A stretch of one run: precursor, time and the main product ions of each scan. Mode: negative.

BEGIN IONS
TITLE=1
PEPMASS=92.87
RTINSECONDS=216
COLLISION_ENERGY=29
73.89 1
92.84 100
END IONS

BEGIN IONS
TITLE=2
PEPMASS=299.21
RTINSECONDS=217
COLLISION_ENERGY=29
124.92 7
142.96 100
148.85 10
154.89 14
165.13 8
183.13 23
200.95 32
211.17 7
219.19 18
263.06 39
264.18 8
280.41 7
281.11 30
282.13 9
END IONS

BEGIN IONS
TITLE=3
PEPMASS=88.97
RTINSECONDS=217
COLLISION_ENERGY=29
87.91 19
88.85 100
END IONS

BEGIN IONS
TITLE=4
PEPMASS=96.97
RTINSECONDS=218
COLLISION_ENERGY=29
52.74 4
96.91 100
END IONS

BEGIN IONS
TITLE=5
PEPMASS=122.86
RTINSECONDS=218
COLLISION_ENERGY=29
59.66 3
65.89 1
77.86 5
78.94 1
79.88 1
88.02 1
90.70 5
94.96 1
104.04 3
104.89 4
108.93 1
122.81 100
END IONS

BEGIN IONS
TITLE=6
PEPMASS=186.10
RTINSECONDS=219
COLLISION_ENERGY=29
91.87 18
92.84 20
115.77 23
116.92 17
121.79 21
123.04 21
123.77 31
124.88 38
140.97 25
146.91 44
147.98 41
165.86 29
166.82 100
167.87 56
END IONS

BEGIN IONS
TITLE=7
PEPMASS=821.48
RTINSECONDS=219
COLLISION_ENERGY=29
517.30 13
518.34 3
666.37 4
686.38 4
698.35 100
789.36 42
790.42 14
803.37 7
END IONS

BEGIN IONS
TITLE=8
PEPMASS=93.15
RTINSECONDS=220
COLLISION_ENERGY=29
91.86 6
92.77 100
END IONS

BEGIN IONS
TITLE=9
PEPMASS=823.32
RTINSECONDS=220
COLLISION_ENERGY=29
666.51 2
698.37 100
699.30 36
700.40 3
789.28 5
790.36 3
803.42 5
804.43 3
END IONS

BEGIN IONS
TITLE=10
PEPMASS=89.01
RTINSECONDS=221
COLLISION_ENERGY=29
87.93 18
88.73 100
END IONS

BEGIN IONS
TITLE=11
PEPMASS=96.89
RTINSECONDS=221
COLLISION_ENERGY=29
52.68 2
96.64 100
END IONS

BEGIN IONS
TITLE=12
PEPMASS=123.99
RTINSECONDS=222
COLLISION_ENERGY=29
59.83 3
61.70 100
79.64 81
90.78 3
103.90 2
105.02 8
105.84 4
123.95 64
END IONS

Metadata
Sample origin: Nicotiana tabacum
Method: LC-MS negative ion mode, Thermo LTQ
Material: leaf
Strain: White Burley
Study: M-CMV infected Nicotiana tabacum
